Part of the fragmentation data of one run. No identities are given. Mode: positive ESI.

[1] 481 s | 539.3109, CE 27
strong (>30%): 142.9377
medium (5-30%): 227.1991

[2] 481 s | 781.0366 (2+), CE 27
strong (>30%): 184.0721 227.1990 255.2300
medium (5-30%): 89.0593 133.0851 173.5002 256.2336
weak (<5%): 199.1682 283.2611

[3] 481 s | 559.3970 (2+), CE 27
strong (>30%): 227.1990
medium (5-30%): 171.1370 173.5013 199.1682 250.1761 255.2299 283.2612
weak (<5%): 89.0591 228.2028

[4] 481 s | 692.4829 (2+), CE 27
strong (>30%): 227.1991 255.2302
medium (5-30%): 89.0593 133.0852 164.9194 173.5011 228.2026 256.2337
weak (<5%): 177.1110 249.8967 287.1471 331.1730

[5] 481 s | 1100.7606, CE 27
strong (>30%): 227.1990
medium (5-30%): 171.1367 199.1681 255.2303 283.2612 406.9323
weak (<5%): 406.8929 777.1359 784.1178 805.3288

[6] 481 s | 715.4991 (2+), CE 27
strong (>30%): 227.1991 228.2024 255.2301 256.2336
medium (5-30%): 89.0593 95.0850 133.0852 173.5015 177.1109
weak (<5%): 87.0435 111.0435 243.1211

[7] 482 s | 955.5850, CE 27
strong (>30%): 955.5847
weak (<5%): 123.0163 164.9196 214.0501 317.0076 376.3020 381.8358 389.7304 425.2262 514.5375 636.4637 677.3917 776.3454

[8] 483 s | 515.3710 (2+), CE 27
strong (>30%): 227.1991
medium (5-30%): 173.5032 199.1680 255.2301
weak (<5%): 228.2026

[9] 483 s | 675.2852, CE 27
strong (>30%): 164.9194 232.9064
medium (5-30%): 142.9378
weak (<5%): 184.0720

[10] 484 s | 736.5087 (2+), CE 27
strong (>30%): 227.1991 255.2302
medium (5-30%): 89.0593 133.0853 173.5005 199.1684 256.2334 283.2615
weak (<5%): 87.0436 177.1112 228.2027 287.1472

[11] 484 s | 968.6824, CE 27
strong (>30%): 227.1991

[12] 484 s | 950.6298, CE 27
strong (>30%): 259.1675
medium (5-30%): 203.1053

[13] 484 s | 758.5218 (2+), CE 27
strong (>30%): 184.0722 227.1991 255.2302
medium (5-30%): 89.0593 133.0852 199.1678 279.2300 283.2614
weak (<5%): 265.2509

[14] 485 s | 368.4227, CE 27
strong (>30%): 368.4225
weak (<5%): 173.4989

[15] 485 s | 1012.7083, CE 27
strong (>30%): 227.1991
medium (5-30%): 199.1679 255.2301

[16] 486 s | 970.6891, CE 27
strong (>30%): 227.1991 228.2024
medium (5-30%): 199.1679 229.2050 255.2298 337.2712 338.2751
weak (<5%): 256.2337 634.2170

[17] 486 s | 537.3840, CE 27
strong (>30%): 227.1991
medium (5-30%): 89.0592 171.1369 199.1679 228.2026 255.2301 283.2610
weak (<5%): 133.0851

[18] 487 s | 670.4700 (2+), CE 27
strong (>30%): 227.1991 255.2301
medium (5-30%): 87.0436 89.0593 133.0852 173.4998 228.2031 256.2339 670.4701
weak (<5%): 95.0851 287.1466

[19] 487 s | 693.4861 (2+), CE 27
strong (>30%): 227.1991 228.2025 255.2302 256.2335
medium (5-30%): 89.0593 133.0852 173.4951 173.5048 177.1111 243.1211 283.2612
weak (<5%): 87.0436 95.0851 109.1005 155.0691

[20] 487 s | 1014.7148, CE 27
strong (>30%): 227.1991 228.2025
medium (5-30%): 199.1681 200.1710 229.2052 255.2296 283.2607
weak (<5%): 409.0256

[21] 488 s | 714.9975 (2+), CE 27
strong (>30%): 227.1991 255.2301
medium (5-30%): 89.0593 133.0852 173.5030 177.1111 199.1679 228.2025 243.1212 256.2336 283.2612
weak (<5%): 87.0437 95.0851 111.0437 287.1469

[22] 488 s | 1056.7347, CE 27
strong (>30%): 227.1989
medium (5-30%): 171.1368 199.1680 255.2300 262.8859 283.2615

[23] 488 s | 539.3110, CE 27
strong (>30%): 142.9377
medium (5-30%): 227.1992

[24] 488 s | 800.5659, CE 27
strong (>30%): 184.0721
medium (5-30%): 185.0756 186.0763

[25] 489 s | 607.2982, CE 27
strong (>30%): 164.9194
medium (5-30%): 142.9377

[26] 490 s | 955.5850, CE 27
strong (>30%): 955.5841
medium (5-30%): 263.1624 407.7866
weak (<5%): 99.9861 102.9999 104.0959 113.0306 179.1051 193.1167 221.9740 236.2401 354.9818 397.1624 423.9773 811.3338

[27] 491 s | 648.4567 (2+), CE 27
strong (>30%): 133.1004 227.1990 255.2301
medium (5-30%): 89.0593 133.0852 147.0795 153.0902 173.5038 228.2025 256.2335 335.1831
weak (<5%): 95.0850 111.0434 173.4943 177.1109 184.0722 243.1212 287.1471

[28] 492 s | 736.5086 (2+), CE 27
strong (>30%): 227.1990 255.2301
medium (5-30%): 89.0592 133.0853 155.0692 171.1366 173.4942 173.5037 177.1107 199.1675 256.2326 283.2612 287.1476 311.2921 331.1726 405.7523
weak (<5%): 131.0695 375.1992

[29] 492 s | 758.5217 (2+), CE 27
strong (>30%): 184.0721 279.2300
medium (5-30%): 173.4976 227.1990 255.2301 297.2405 599.4978

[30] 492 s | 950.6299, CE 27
strong (>30%): 259.1674

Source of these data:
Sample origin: Helicoverpa armigera
Instrument: Thermo Fusion Tribrid Orbitrap
Method: positive mode
Medium: artificial diet
Time: mid response (12-24 h)
Treatment: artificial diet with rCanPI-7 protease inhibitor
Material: whole larvae
Sample: chromatography: Reversed phase; ACQUITY UPLC HSS T3 (100 x 2.1mm,1.8um)
Study: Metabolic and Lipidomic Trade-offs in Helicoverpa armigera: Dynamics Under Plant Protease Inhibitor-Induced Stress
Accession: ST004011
